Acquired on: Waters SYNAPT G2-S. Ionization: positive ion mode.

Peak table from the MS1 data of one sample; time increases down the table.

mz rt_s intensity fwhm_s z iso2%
834.201 653 5.9e2 10 - -
908.214 653 3.9e2 5 - -
513.368 653 3.8e2 5 - -
337.082 653 7.4e2 6 - -
384.244 653 7.3e2 4 - -
363.191 653 4.5e2 6 - -
611.157 653 3.7e2 7 - -
364.275 653 5.0e2 5 - -
470.329 656 7.4e2 15 - -
173.172 656 5.0e2 16 - -
280.113 656 4.1e2 6 - -
252.024 657 4.6e2 7 - -
832.206 657 3.8e2 8 - -
198.967 657 3.8e2 7 - -
291.718 658 5.3e2 5 - -
350.101 658 4.2e2 9 1 -
178.055 658 4.2e2 16 - -
299.715 658 6.0e2 4 - -
536.143 658 4.2e2 7 - -
279.211 658 3.7e2 7 - -
237.059 658 5.0e2 4 - -
611.153 660 3.9e2 6 - -
257.192 661 6.3e2 7 - -
253.024 661 4.5e2 10 - -
361.081 661 6.7e2 6 - -
192.070 661 4.9e2 5 - -
386.311 661 4.3e2 2 - -
334.244 662 3.7e2 2 - -
321.234 662 8.0e2 19 - -
453.303 662 5.3e2 12 - -
343.771 662 3.9e2 20 - -
156.146 663 5.3e2 4 - -
365.207 663 4.3e2 8 - -
319.318 663 8.3e2 15 - -
248.679 663 4.6e2 4 - -
300.730 663 4.2e2 1 - -
760.185 663 6.9e2 5 - -
527.042 663 3.9e2 14 - -
364.777 664 3.8e2 3 - -
513.371 664 3.7e2 9 - -
265.042 665 5.0e2 11 - -
428.064 665 4.0e2 10 - -
395.048 665 3.9e2 11 - -
350.103 665 5.9e2 9 - -
445.067 665 4.4e2 6 - -
381.201 665 5.0e2 2 - -
227.157 665 3.9e2 7 - -
611.159 666 3.9e2 4 - -
833.200 669 7.3e2 11 - -
343.273 669 5.9e2 5 - -
145.028 669 5.1e2 4 - -
445.073 669 5.0e2 5 - -
361.355 669 4.3e2 5 - -
178.056 670 5.4e2 5 - -
610.161 670 4.9e2 7 - -
411.096 670 6.5e2 7 - -
313.239 670 5.2e2 5 - -
205.083 670 4.1e2 16 - -
348.162 670 3.8e2 1 - -
291.716 671 4.4e2 10 - -
458.453 672 6.1e2 23 - -
343.271 672 7.9e2 2 - -
259.252 672 5.5e2 3 - -
385.249 672 4.3e2 2 - -
233.077 672 4.2e2 29 - -
313.030 673 5.2e2 2 - -
834.199 673 5.0e2 10 - -
340.178 673 4.2e2 3 - -
142.034 673 3.7e2 6 - -
410.263 673 7.8e2 9 - -
127.020 673 4.5e2 4 - -
445.078 673 5.8e2 3 - -
299.718 673 5.5e2 2 - -
418.049 673 5.0e2 2 - -
611.160 673 4.9e2 3 - -
279.212 673 3.7e2 5 - -
263.051 674 5.7e2 4 - -
547.138 674 4.1e2 6 - -
429.105 675 4.0e2 14 - -
113.106 675 6.9e2 10 - -
250.070 675 5.8e2 8 - -
150.024 675 4.7e2 16 - -
176.069 675 8.1e2 4 - -
514.512 675 5.9e2 6 - -
445.071 675 4.7e2 4 - -
313.026 675 3.7e2 6 - -
760.184 675 6.4e2 6 1 -
343.016 675 4.6e2 3 - -
455.102 675 4.3e2 4 - -
161.049 676 7.0e2 12 - -
137.005 677 4.9e2 6 - -
280.112 677 6.6e2 5 - -
409.049 677 6.1e2 12 - -
300.731 677 4.0e2 7 - -
270.198 677 6.3e2 1 - -
470.324 677 5.7e2 2 - -
250.073 677 4.7e2 4 - -
145.029 678 4.2e2 4 - -
318.982 678 5.2e2 14 - -
376.951 678 4.0e2 1 - -
394.992 678 3.9e2 3 - -
238.103 678 5.7e2 2 - -
341.747 678 3.8e2 4 - -
364.274 679 6.1e2 9 1 -
342.751 679 4.9e2 5 - -
117.999 679 3.9e2 9 - -
486.483 679 3.9e2 3 - -
386.295 679 5.1e2 5 - -
299.714 680 6.0e2 5 - -
686.169 680 5.6e2 13 - -
445.069 681 5.2e2 10 - -
212.983 681 3.9e2 6 - -
435.058 684 5.5e2 8 - -
178.055 684 5.3e2 2 - -
334.757 684 4.0e2 5 - -
364.790 684 5.4e2 8 - -
240.261 684 3.7e2 5 - -
431.062 684 3.7e2 6 - -
305.293 685 4.8e2 7 - -
257.193 685 4.2e2 4 - -
265.042 685 4.0e2 3 - -
832.201 685 5.4e2 13 - -
179.050 685 4.0e2 3 - -
759.193 686 6.4e2 2 - -
257.190 686 6.3e2 10 - -
334.327 687 4.7e2 3 - -
362.358 687 4.2e2 15 - -
386.309 687 3.9e2 11 - -
170.973 687 4.5e2 2 - -
163.038 688 7.1e2 3 - -
79.054 688 5.2e2 8 - -
445.076 688 4.2e2 6 - -
233.078 688 4.6e2 6 - -
302.293 688 4.5e2 3 - -
511.065 689 5.6e2 2 - -
364.776 689 3.9e2 4 - -
161.060 689 4.2e2 8 - -
381.201 690 4.8e2 4 - -
337.091 690 5.9e2 2 - -
321.753 690 5.3e2 4 - -
536.145 690 3.7e2 2 - -
470.328 690 5.9e2 7 - -
363.266 690 4.0e2 2 - -
136.009 691 7.3e2 7 - -
132.014 691 5.8e2 2 - -
134.025 691 4.1e2 4 - -
409.050 691 3.8e2 14 - -
321.232 691 6.1e2 4 - -
397.045 692 4.5e2 9 - -
428.832 692 4.0e2 4 - -
343.268 692 5.5e2 5 - -
470.330 692 4.8e2 1 - -
407.316 692 4.7e2 2 - -
832.209 692 3.8e2 2 - -
176.071 692 4.7e2 2 - -
685.161 692 4.4e2 2 - -
486.482 692 4.2e2 6 - -
407.310 692 3.9e2 3 - -
342.755 692 6.8e2 5 - -
338.163 692 6.0e2 3 - -
338.987 692 4.1e2 2 - -
278.710 693 8.0e2 5 - -
321.750 693 7.3e2 20 2 -
163.039 693 4.7e2 7 - -
263.051 693 5.7e2 15 - -
237.051 693 5.5e2 18 - -
337.993 693 4.8e2 11 - -
419.048 693 4.5e2 5 - -
377.797 694 3.7e2 6 - -
62.990 696 5.2e2 5 - -
832.202 696 4.0e2 6 - -
161.050 696 4.2e2 7 - -
299.716 697 4.6e2 10 - -
150.026 698 4.5e2 5 - -
291.721 698 3.7e2 3 - -
832.196 698 4.7e2 1 - -
385.794 698 4.0e2 5 - -
834.211 699 3.7e2 3 - -
458.454 699 6.1e2 12 - -
239.013 700 4.7e2 3 - -
447.115 700 4.4e2 4 - -
313.238 700 4.1e2 3 - -
424.242 700 4.1e2 3 - -
192.072 700 4.1e2 4 - -
832.206 700 3.8e2 3 - -
300.233 701 7.9e2 3 - -
431.065 701 3.8e2 4 - -
761.183 701 3.8e2 6 - -
364.176 701 7.6e2 6 - -
418.052 701 5.0e2 2 - -
312.230 701 4.5e2 2 - -
429.105 701 4.1e2 4 - -
514.513 701 5.7e2 5 - -
130.132 701 4.0e2 7 - -
435.059 701 7.1e2 4 - -
610.156 701 6.9e2 3 - -
334.327 701 4.3e2 23 - -
318.981 702 4.3e2 15 - -
321.240 702 3.8e2 2 - -
101.005 702 6.3e2 4 - -
